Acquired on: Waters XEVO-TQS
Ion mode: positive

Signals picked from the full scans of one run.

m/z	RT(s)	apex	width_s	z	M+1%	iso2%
302.756	691	2.1e6	47	-	-	-
274.786	691	2.1e6	28	-	-	-
403.052	691	2.1e6	25	-	-	-
330.150	691	2.0e6	73	-	-	-
276.962	691	1.9e6	35	-	-	-
349.672	691	1.8e6	47	-	-	-
432.047	691	1.8e6	19	-	-	-
402.028	694	2.5e6	51	-	-	-
314.853	694	2.5e6	44	-	-	-
278.754	694	2.4e6	57	-	-	-
359.401	694	2.3e6	44	-	-	-
446.128	694	2.0e6	38	-	-	-
346.280	694	1.9e6	28	-	-	-
528.118	694	1.9e6	19	-	-	-
287.651	694	1.8e6	28	-	-	-
276.706	694	1.6e6	28	-	-	-
465.713	694	1.5e6	25	-	-	-
301.988	697	2.8e6	22	-	-	-
263.265	697	2.2e6	89	-	-	-
430.510	697	2.2e6	32	-	-	-
350.888	697	2.1e6	25	-	-	-
238.879	697	2.0e6	16	-	-	-
303.204	697	2.0e6	38	-	-	-
288.547	701	2.8e6	47	-	-	-
287.715	701	2.8e6	73	-	-	-
493.171	701	2.4e6	25	-	-	-
344.616	701	2.3e6	25	-	-	-
228.958	701	2.3e6	73	-	-	-
359.465	701	2.3e6	92	-	-	-
239.071	701	2.3e6	22	-	-	-
422.702	701	2.1e6	28	-	-	-
386.283	704	2.6e6	19	-	-	-
247.072	704	2.1e6	41	-	-	-
287.011	704	2.0e6	32	-	-	-
330.086	704	1.9e6	19	-	-	-
431.983	704	1.8e6	16	-	-	-
349.800	704	1.6e6	25	-	-	-
360.809	704	1.5e6	28	-	-	-
275.042	707	2.5e6	146	-	-	-
238.943	707	2.0e6	41	-	-	-
416.749	707	1.6e6	22	-	-	-
332.135	710	2.7e6	32	-	-	-
527.734	710	2.4e6	44	-	-	-
290.787	710	2.0e6	28	-	-	-
333.607	713	3.1e6	89	-	-	-
329.894	713	2.5e6	28	-	-	-
402.156	713	2.1e6	41	-	-	-
445.808	713	2.0e6	63	-	-	-
446.000	713	1.9e6	22	-	-	-
301.860	716	3.3e6	41	-	-	-
312.037	716	3.0e6	221	-	-	-
260.769	716	2.6e6	51	-	-	-
231.519	716	2.5e6	111	-	-	-
330.727	716	2.2e6	25	-	-	-
281.058	716	2.0e6	57	-	-	-
401.708	716	1.9e6	60	-	-	-
246.624	716	1.6e6	25	-	-	-
239.007	720	2.6e6	16	-	-	-
288.035	720	2.6e6	76	-	-	-
457.073	720	2.5e6	98	-	-	-
422.894	720	2.1e6	57	-	-	-
394.476	720	1.9e6	32	-	-	-
472.818	720	1.7e6	38	-	-	-
192.027	720	1.5e6	16	-	-	-
246.816	723	2.6e6	196	-	-	-
119.574	723	2.5e6	70	-	-	-
408.237	723	2.4e6	76	-	-	-
318.630	723	2.3e6	19	-	-	-
351.080	723	2.2e6	35	-	-	-
422.638	723	1.8e6	22	-	-	-
465.585	723	1.8e6	32	-	-	-
225.822	723	1.7e6	32	-	-	-
571.898	726	2.3e6	25	-	-	-
401.964	726	2.2e6	54	-	-	-
493.043	726	2.2e6	44	-	-	-
360.169	726	2.1e6	28	-	-	-
527.926	726	2.1e6	47	-	-	-
345.448	726	2.0e6	22	-	-	-
278.626	726	1.9e6	28	-	-	-
280.674	729	2.0e6	89	-	-	-
226.078	729	2.0e6	13	-	-	-
191.387	729	1.8e6	19	-	-	-
430.446	729	1.7e6	25	-	-	-
312.229	732	2.6e6	66	-	-	-
280.995	732	2.4e6	38	-	-	-
228.766	732	2.2e6	51	-	-	-
422.766	732	2.2e6	28	-	-	-
264.737	732	2.0e6	28	-	-	-
264.929	732	2.0e6	22	-	-	-
401.900	732	2.0e6	22	-	-	-
337.319	732	1.8e6	47	-	-	-
473.010	732	1.7e6	28	-	-	-
395.436	735	2.5e6	51	-	-	-
456.625	735	2.5e6	51	-	-	-
431.919	735	2.5e6	25	-	-	-
336.679	735	2.2e6	22	-	-	-
314.853	735	1.6e6	16	-	-	-
238.879	739	3.3e6	66	-	-	-
279.074	739	1.8e6	19	-	-	-
429.422	742	2.3e6	19	-	-	-
281.122	742	2.0e6	41	-	-	-
446.000	745	2.1e6	22	-	-	-
264.801	745	2.0e6	19	-	-	-
280.802	748	3.0e6	89	-	-	-
359.593	748	2.8e6	130	-	-	-
528.054	748	2.6e6	70	-	-	-
493.171	748	2.6e6	25	-	-	-
119.638	748	2.2e6	32	-	-	-
290.851	748	2.2e6	101	-	-	-
290.915	748	2.1e6	47	-	-	-
231.519	751	3.0e6	60	-	-	-
456.689	751	2.8e6	123	-	-	-
359.529	751	2.4e6	92	-	-	-
527.670	751	2.2e6	38	-	-	-
289.251	751	2.1e6	35	-	-	-
265.121	751	1.9e6	47	-	-	-
247.136	751	1.9e6	32	-	-	-
302.756	751	1.7e6	22	-	-	-
238.751	751	1.7e6	16	-	-	-
232.031	754	4.0e6	234	-	-	-
261.089	754	3.4e6	149	-	-	-
280.930	754	3.1e6	101	-	-	-
261.025	754	2.9e6	104	-	-	-
401.964	754	2.5e6	51	-	-	-
274.978	754	2.5e6	60	-	-	-
493.107	754	2.5e6	35	-	-	-
246.880	754	2.3e6	76	-	-	-
260.577	754	2.0e6	44	-	-	-
303.076	754	2.0e6	38	-	-	-
229.086	754	1.9e6	57	-	-	-
311.781	758	2.7e6	187	-	-	-
231.583	758	2.6e6	278	-	-	-
246.944	758	2.3e6	95	-	-	-
288.483	758	2.1e6	41	-	-	-
329.830	758	2.1e6	35	-	-	-
261.217	758	2.0e6	32	-	-	-
492.915	758	1.9e6	25	-	-	-
432.047	758	1.6e6	44	-	-	-
301.988	758	1.6e6	22	-	-	-
330.022	761	2.4e6	47	-	-	-
501.236	761	2.2e6	73	-	-	-
239.071	761	2.1e6	47	-	-	-
330.854	761	2.1e6	19	-	-	-
287.075	761	2.1e6	35	-	-	-
431.983	761	1.8e6	25	-	-	-
401.836	761	1.8e6	57	-	-	-
120.214	764	3.0e6	82	-	-	-
527.990	764	2.9e6	79	-	-	-
289.187	764	2.7e6	139	-	-	-
274.722	764	2.5e6	70	-	-	-
407.661	764	2.1e6	92	-	-	-
456.561	764	1.9e6	32	-	-	-
264.865	764	1.7e6	41	-	-	-
402.604	764	1.5e6	32	-	-	-
820.878	767	3.7e6	28	-	-	-
286.627	767	2.1e6	44	-	-	-
315.109	767	2.0e6	44	-	-	-
422.830	767	1.6e6	16	-	-	-
262.881	770	4.2e6	123	-	-	-
360.041	770	3.6e6	206	-	-	-
528.246	770	2.6e6	25	-	-	-
247.072	770	2.4e6	174	-	-	-
265.057	770	2.2e6	70	-	-	-
331.751	770	2.1e6	16	-	-	-
329.766	770	2.0e6	19	-	-	-
401.772	770	2.0e6	19	-	-	-
403.052	770	1.7e6	22	-	-	-
288.099	773	3.8e6	60	-	-	-
238.943	773	2.5e6	47	-	-	-
394.476	773	2.0e6	41	-	-	-
264.929	773	1.6e6	38	-	-	-
262.497	776	2.7e6	123	-	-	-
445.936	776	2.6e6	155	-	-	-
278.818	776	2.4e6	19	-	-	-
274.658	776	2.3e6	73	-	-	-
493.043	776	2.3e6	54	-	-	-
402.988	776	2.1e6	32	-	-	-
386.283	776	2.0e6	35	-	-	-
329.638	776	1.9e6	16	-	-	-
360.809	776	1.7e6	54	-	-	-
431.663	780	3.5e6	38	-	-	-
346.216	780	2.8e6	108	-	-	-
304.932	780	1.6e6	44	-	-	-
500.724	783	3.0e6	171	-	-	-
336.551	783	2.6e6	32	-	-	-
264.673	783	2.5e6	28	-	-	-
407.597	783	2.3e6	57	-	-	-
360.233	783	2.3e6	60	-	-	-
374.442	783	1.9e6	28	-	-	-
226.014	783	1.9e6	57	-	-	-
119.702	786	3.0e6	253	-	-	-
312.165	786	3.0e6	323	-	-	-
493.171	786	2.8e6	28	-	-	-
445.808	786	2.5e6	47	-	-	-
275.106	786	2.5e6	19	-	-	-
456.753	786	2.5e6	57	-	-	-
278.754	786	2.3e6	51	-	-	-
330.919	786	2.2e6	25	-	-	-
276.642	786	2.1e6	16	-	-	-
422.958	786	1.7e6	70	-	-	-
286.947	789	3.1e6	60	-	-	-
407.789	789	3.0e6	240	-	-	-
527.990	789	2.8e6	25	-	-	-
457.201	789	2.5e6	51	-	-	-
149.336	789	2.5e6	19	-	-	-
280.866	789	1.9e6	41	-	-	-
402.028	789	1.8e6	51	-	-	-
232.863	789	1.7e6	32	-	-	-
430.382	792	3.7e6	165	-	-	-
286.819	792	2.0e6	22	-	-	-
286.755	792	2.0e6	25	-	-	-
287.139	792	2.0e6	54	-	-	-
430.638	792	1.8e6	28	-	-	-
228.958	795	2.7e6	60	-	-	-
432.111	795	2.4e6	25	-	-	-
408.237	795	2.2e6	44	-	-	-
375.210	795	2.1e6	51	-	-	-
431.151	795	1.8e6	25	-	-	-
330.790	795	1.7e6	25	-	-	-
528.310	795	1.5e6	19	-	-	-
408.109	799	2.7e6	76	-	-	-
492.851	799	2.2e6	130	-	-	-
349.928	799	2.0e6	28	-	-	-
431.919	799	2.0e6	44	-	-	-
466.225	799	1.9e6	32	-	-	-
360.937	799	1.9e6	76	-	-	-
287.779	799	1.8e6	16	-	-	-
278.818	799	1.7e6	28	-	-	-
120.278	799	1.7e6	25	-	-	-
385.515	802	2.5e6	35	-	-	-
226.078	802	2.4e6	28	-	-	-
329.894	802	2.3e6	76	-	-	-
492.915	802	2.2e6	63	-	-	-
359.593	802	2.0e6	19	-	-	-
360.553	802	1.7e6	25	-	-	-
430.446	802	1.5e6	28	-	-	-
493.107	805	2.3e6	22	-	-	-
239.007	805	2.2e6	70	-	-	-
465.777	805	2.1e6	25	-	-	-
290.851	805	1.5e6	25	-	-	-
264.993	808	3.0e6	38	-	-	-
465.841	808	2.5e6	28	-	-	-
288.227	808	2.1e6	25	-	-	-
500.596	808	2.0e6	57	-	-	-
261.025	811	2.6e6	41	-	-	-
360.617	811	2.0e6	19	-	-	-
361.065	811	1.8e6	63	-	-	-
246.752	814	2.6e6	158	-	-	-
232.287	814	2.2e6	51	-	-	-
278.946	814	2.0e6	70	-	-	-
247.136	814	1.7e6	41	-	-	-
407.597	818	2.6e6	57	-	-	-
360.873	818	2.4e6	19	-	-	-
301.860	818	2.4e6	41	-	-	-
527.734	818	2.3e6	98	-	-	-
287.651	818	2.2e6	35	-	-	-
302.052	818	2.2e6	47	-	-	-
349.864	818	2.0e6	32	-	-	-
445.680	818	1.9e6	41	-	-	-
528.566	818	1.8e6	28	-	-	-
492.659	821	2.6e6	38	-	-	-
360.297	821	2.6e6	25	-	-	-
359.401	821	2.4e6	98	-	-	-
445.744	821	2.4e6	76	-	-	-
431.855	821	2.2e6	79	-	-	-
281.058	821	2.0e6	44	-	-	-
351.080	821	1.9e6	51	-	-	-
167.321	824	2.6e6	92	-	-	-
401.580	824	2.6e6	19	-	-	-
279.010	824	2.5e6	32	-	-	-
274.722	824	2.3e6	38	-	-	-
288.163	824	2.3e6	89	-	-	-
329.766	824	2.2e6	44	-	-	-
302.116	824	1.9e6	38	-	-	-
239.071	827	3.0e6	28	-	-	-
429.422	827	2.4e6	63	-	-	-
359.657	827	2.4e6	89	-	-	-
261.153	827	2.3e6	47	-	-	-
276.706	827	2.1e6	54	-	-	-
456.625	827	1.9e6	51	-	-	-
246.816	830	3.7e6	22	-	-	-
337.255	830	3.6e6	111	-	-	-
238.879	830	2.3e6	38	-	-	-
246.624	830	2.2e6	57	-	-	-
274.978	830	2.1e6	22	-	-	-
333.607	830	2.1e6	60	-	-	-
277.090	830	1.7e6	38	-	-	-
359.977	833	3.7e6	63	-	-	-
430.894	833	2.5e6	38	-	-	-
457.073	833	2.4e6	70	-	-	-
290.979	833	2.2e6	82	-	-	-
226.142	833	2.2e6	60	-	-	-
331.879	833	2.0e6	22	-	-	-
349.992	837	2.3e6	41	-	-	-
430.958	837	1.9e6	35	-	-	-
401.836	837	1.7e6	38	-	-	-
274.850	840	2.7e6	44	-	-	-
385.451	840	2.5e6	85	-	-	-
333.543	840	2.4e6	111	-	-	-
286.883	840	2.2e6	28	-	-	-
238.623	840	2.0e6	82	-	-	-
228.830	840	2.0e6	98	-	-	-
386.667	840	1.9e6	35	-	-	-
304.804	840	1.9e6	63	-	-	-
314.661	840	1.7e6	32	-	-	-
345.576	843	3.1e6	127	-	-	-
528.118	843	2.8e6	98	-	-	-
303.140	843	2.2e6	35	-	-	-
446.064	843	2.2e6	180	-	-	-
465.969	843	2.1e6	63	-	-	-
432.047	843	2.0e6	47	-	-	-
445.936	843	2.0e6	66	-	-	-
336.551	843	1.9e6	19	-	-	-
431.919	843	1.8e6	44	-	-	-
422.894	843	1.8e6	32	-	-	-
345.512	843	1.6e6	35	-	-	-
229.086	846	3.1e6	70	-	-	-
239.007	846	2.1e6	25	-	-	-
431.023	846	2.0e6	38	-	-	-
274.594	846	1.9e6	35	-	-	-
232.223	849	3.5e6	351	-	-	-
238.815	849	2.8e6	89	-	-	-
346.216	849	2.5e6	25	-	-	-
247.008	849	2.5e6	152	-	-	-
331.943	849	2.1e6	22	-	-	-
472.882	849	2.1e6	22	-	-	-
408.237	849	1.9e6	35	-	-	-
394.476	852	2.7e6	32	-	-	-
225.886	852	2.3e6	32	-	-	-
571.898	852	2.0e6	25	-	-	-
430.702	852	2.0e6	19	-	-	-
445.744	852	2.0e6	16	-	-	-
231.455	856	3.4e6	206	-	-	-
372.778	856	3.1e6	32	-	-	-
289.187	856	2.5e6	76	-	-	-
386.283	856	2.5e6	51	-	-	-
493.107	856	2.2e6	28	-	-	-
149.336	856	1.9e6	28	-	-	-
231.391	859	4.6e6	228	-	-	-
238.687	859	2.7e6	19	-	-	-
280.802	859	2.6e6	19	-	-	-
446.000	859	2.1e6	76	-	-	-
261.217	859	2.0e6	19	-	-	-
465.649	859	1.6e6	41	-	-	-
278.754	859	1.5e6	25	-	-	-
402.156	859	1.5e6	51	-	-	-
263.265	862	2.4e6	25	-	-	-
301.796	862	2.3e6	47	-	-	-
473.010	862	2.3e6	54	-	-	-
288.547	862	2.2e6	44	-	-	-
287.715	862	2.0e6	47	-	-	-
359.401	862	1.9e6	35	-	-	-
315.877	862	1.7e6	19	-	-	-
262.625	865	4.0e6	57	-	-	-
231.519	865	3.6e6	85	-	-	-
231.647	865	3.3e6	320	-	-	-
359.593	865	2.5e6	73	-	-	-
360.937	865	2.5e6	41	-	-	-
402.988	865	2.4e6	28	-	-	-
280.674	865	1.9e6	25	-	-	-
431.663	865	1.7e6	35	-	-	-
456.561	868	3.5e6	25	-	-	-
445.872	868	2.8e6	57	-	-	-
407.725	868	2.5e6	161	-	-	-
261.089	868	2.4e6	82	-	-	-
505.909	868	2.3e6	25	-	-	-
408.301	868	1.7e6	22	-	-	-
232.735	868	1.7e6	25	-	-	-
287.779	871	2.7e6	57	-	-	-
232.287	871	2.5e6	28	-	-	-
228.766	871	2.4e6	22	-	-	-
318.758	871	2.4e6	22	-	-	-
401.580	871	1.9e6	19	-	-	-
247.200	871	1.7e6	32	-	-	-
230.430	875	4.1e6	209	-	-	-
229.022	875	2.2e6	19	-	-	-
301.860	875	2.1e6	32	-	-	-
472.946	875	2.1e6	25	-	-	-
304.868	875	2.0e6	47	-	-	-
527.926	878	3.0e6	120	-	-	-
457.137	878	2.6e6	155	-	-	-
229.150	878	2.6e6	70	-	-	-
225.822	878	2.4e6	38	-	-	-
226.078	878	2.1e6	44	-	-	-
527.606	878	2.0e6	89	-	-	-
198.876	878	2.0e6	22	-	-	-
228.702	878	2.0e6	47	-	-	-
492.659	878	1.6e6	22	-	-	-
286.627	878	1.6e6	25	-	-	-
501.300	878	1.3e6	22	-	-	-
231.839	881	3.8e6	142	-	-	-
501.172	881	3.7e6	41	-	-	-
500.596	881	2.5e6	60	-	-	-
492.851	881	2.2e6	47	-	-	-
492.915	881	1.9e6	25	-	-	-
402.860	881	1.9e6	25	-	-	-
247.136	881	1.9e6	25	-	-	-
430.894	884	2.5e6	22	-	-	-
329.958	884	2.3e6	19	-	-	-
331.751	884	1.5e6	35	-	-	-
